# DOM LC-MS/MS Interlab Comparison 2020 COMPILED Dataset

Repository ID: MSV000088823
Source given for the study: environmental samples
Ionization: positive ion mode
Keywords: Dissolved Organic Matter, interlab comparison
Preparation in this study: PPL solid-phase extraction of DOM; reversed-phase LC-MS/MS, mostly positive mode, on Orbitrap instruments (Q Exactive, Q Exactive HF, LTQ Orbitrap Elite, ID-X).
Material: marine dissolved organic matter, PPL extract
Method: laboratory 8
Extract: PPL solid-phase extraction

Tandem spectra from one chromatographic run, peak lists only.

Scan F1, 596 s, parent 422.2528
<masses>81.0703 95.0860 99.0442 187.0965 194.1176 308.0473 313.1796 341.1745 345.2058 373.2009 387.2173 391.2126 405.2260 422.2580</masses>
<heights>11 16 10 13 19 9 9 11 16 27 12 11 25 100</heights>

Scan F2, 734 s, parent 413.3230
<masses>119.8683 250.2554 282.7294 301.7043 304.7409 399.1581 413.3235</masses>
<heights>2 2 2 4 2 2 100</heights>

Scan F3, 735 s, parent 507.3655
<masses>59.9338 78.0380 507.3659</masses>
<heights>1 2 100</heights>

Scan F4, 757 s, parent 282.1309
<masses>59.9877 90.8867 96.1251 191.7775 267.1326 282.1310</masses>
<heights>1 1 1 1 1 100</heights>

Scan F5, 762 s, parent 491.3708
<masses>181.1189 491.3708</masses>
<heights>3 100</heights>

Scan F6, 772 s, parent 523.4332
<masses>106.8898 123.9452 250.8934 301.6827 523.4338</masses>
<heights>1 1 1 2 100</heights>

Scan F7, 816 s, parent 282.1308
<masses>53.9999 83.0861 156.9962 194.2011 282.1308</masses>
<heights>1 1 1 1 100</heights>

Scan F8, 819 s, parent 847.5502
<masses>64.0705 96.9329 101.0002 145.1593 173.8795 282.7753 497.3082 523.3231 594.2007 779.5647</masses>
<heights>5 4 5 4 5 5 30 14 5 100</heights>

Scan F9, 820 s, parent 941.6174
<masses>65.9272 125.0079 130.0517 200.9810 255.0267 268.1294 291.8356 364.7705 448.8271 548.0478 548.1041 659.3582 717.0306 941.6165</masses>
<heights>7 7 7 7 7 8 7 8 7 8 7 22 30 100</heights>

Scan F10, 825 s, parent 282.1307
<masses>125.8609 146.8506 282.1310</masses>
<heights>1 1 100</heights>

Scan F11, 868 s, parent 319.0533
<masses>195.9748 213.9841 219.2381 231.9949 237.0007 250.0055 255.0109 268.0160 273.0214 278.0268 296.0376</masses>
<heights>2 7 6 100 3 76 51 2 25 15 3</heights>

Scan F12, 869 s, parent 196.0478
<masses>57.0706 72.9378 90.9482 113.9639 125.9644 131.9512 131.9743 149.9616 154.9902 172.9775</masses>
<heights>4 11 5 100 2 2 59 4 23 6</heights>

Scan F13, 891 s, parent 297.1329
<masses>119.0858 159.0804 163.0757 173.0964 177.0911 191.1067 201.0909 205.0860 219.1018 233.1171 237.1123 279.1222 279.1591 297.1299</masses>
<heights>49 47 47 51 57 66 48 47 72 51 73 98 57 100</heights>

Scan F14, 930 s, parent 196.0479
<masses>57.0706 72.9376 90.9481 113.9640 119.9511 125.9641 131.9508 131.9743 145.0006 149.9615 164.0704 167.9717 172.9774 173.0317</masses>
<heights>87 12 15 100 13 13 13 63 18 25 16 12 40 12</heights>

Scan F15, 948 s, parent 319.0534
<masses>57.0705 59.8940 64.0684 104.1302 191.1464 213.1272 231.9950 245.1174 250.0054 255.0118 273.0218</masses>
<heights>8 6 6 7 8 6 100 7 63 39 20</heights>

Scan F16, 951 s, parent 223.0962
<masses>95.0859 135.0804 149.0233 149.0598 149.0961 163.0753 163.1115 177.0547 177.0908 199.9966 205.1220 219.8864 219.9001 223.0954</masses>
<heights>15 31 100 32 17 28 30 30 21 17 27 26 21 64</heights>

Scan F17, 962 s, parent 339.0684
<masses>80.9170 84.9603 102.9707 120.9812 219.1019 221.2114 261.1115 288.0583 293.1372 298.0414 306.0686 316.0528 334.0624 339.0695</masses>
<heights>3 66 11 8 4 30 6 22 4 17 14 100 22 5</heights>

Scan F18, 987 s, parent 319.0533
<masses>77.9626 136.9805 151.0700 213.0902 213.9847 220.0208 220.0343 231.9949 250.0055 255.0110 273.0212 296.0709 301.7054</masses>
<heights>6 5 6 6 6 32 13 100 66 45 21 9 5</heights>

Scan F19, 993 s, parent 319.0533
<masses>110.1374 124.0353 172.8657 195.9747 199.1498 210.2345 213.9859 231.9949 250.0056 255.0111 273.0221 296.0700 301.1434 307.9643</masses>
<heights>7 7 6 7 7 6 9 100 88 49 16 9 7 6</heights>

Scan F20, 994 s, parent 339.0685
<masses>84.9602 102.9705 120.9810 124.0348 161.8885 170.0102 223.1441 268.1021 288.0574 293.1385 298.0411 306.0685 316.0525 334.0629</masses>
<heights>53 13 7 3 3 3 3 4 22 4 17 10 100 22</heights>

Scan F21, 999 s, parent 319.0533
<masses>57.0705 151.1127 220.9337 220.9513 220.9637 220.9738 220.9845 231.9951 241.1226 250.0058 255.0108 273.0215</masses>
<heights>7 5 27 16 17 19 9 100 7 93 47 24</heights>

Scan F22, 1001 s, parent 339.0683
<masses>84.9603 102.9707 120.9811 210.1955 220.1634 220.1764 288.0578 289.1063 298.0421 306.0688 316.0526 321.1312 334.0633 339.0685</masses>
<heights>63 17 8 4 9 24 27 4 21 10 100 5 25 8</heights>

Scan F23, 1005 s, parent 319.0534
<masses>108.0141 124.8905 198.2454 213.9844 231.9950 250.0057 255.0113 256.0694 259.1317 273.0215 291.1588 296.0701</masses>
<heights>6 6 7 10 97 100 48 7 9 19 6 8</heights>

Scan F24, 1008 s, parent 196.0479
<masses>57.0706 72.9377 90.9482 113.9640 119.9511 125.9642 131.9743 140.9510 143.9746 149.9616 172.9775 173.0322 177.9673 190.9882</masses>
<heights>55 13 11 100 9 9 74 7 9 15 27 8 8 8</heights>

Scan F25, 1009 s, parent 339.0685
<masses>53.0820 84.9602 102.9708 120.9811 167.9111 202.9044 221.2118 288.0576 293.1363 298.0417 306.0685 315.8862 316.0526 334.0627</masses>
<heights>3 52 11 6 3 3 24 24 4 17 14 5 100 20</heights>

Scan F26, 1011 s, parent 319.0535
<masses>50.9961 57.0707 93.0655 165.1423 184.0831 231.9950 250.0056 255.0107 259.8401 272.8766 273.0217 296.0699 301.1430</masses>
<heights>6 8 6 6 7 100 89 39 7 7 19 9 9</heights>

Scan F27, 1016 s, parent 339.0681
<masses>59.0606 84.9602 99.0317 102.9705 120.9811 217.2009 219.1026 288.0574 298.0417 306.0678 315.8860 316.0525 334.0631 339.0688</masses>
<heights>4 78 5 17 5 65 5 24 25 11 5 100 23 6</heights>

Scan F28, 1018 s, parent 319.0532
<masses>71.0175 111.0446 189.8355 213.9849 219.2772 228.8818 231.9949 250.0055 255.0111 259.1331 273.0212</masses>
<heights>5 6 5 9 63 6 97 100 43 5 12</heights>
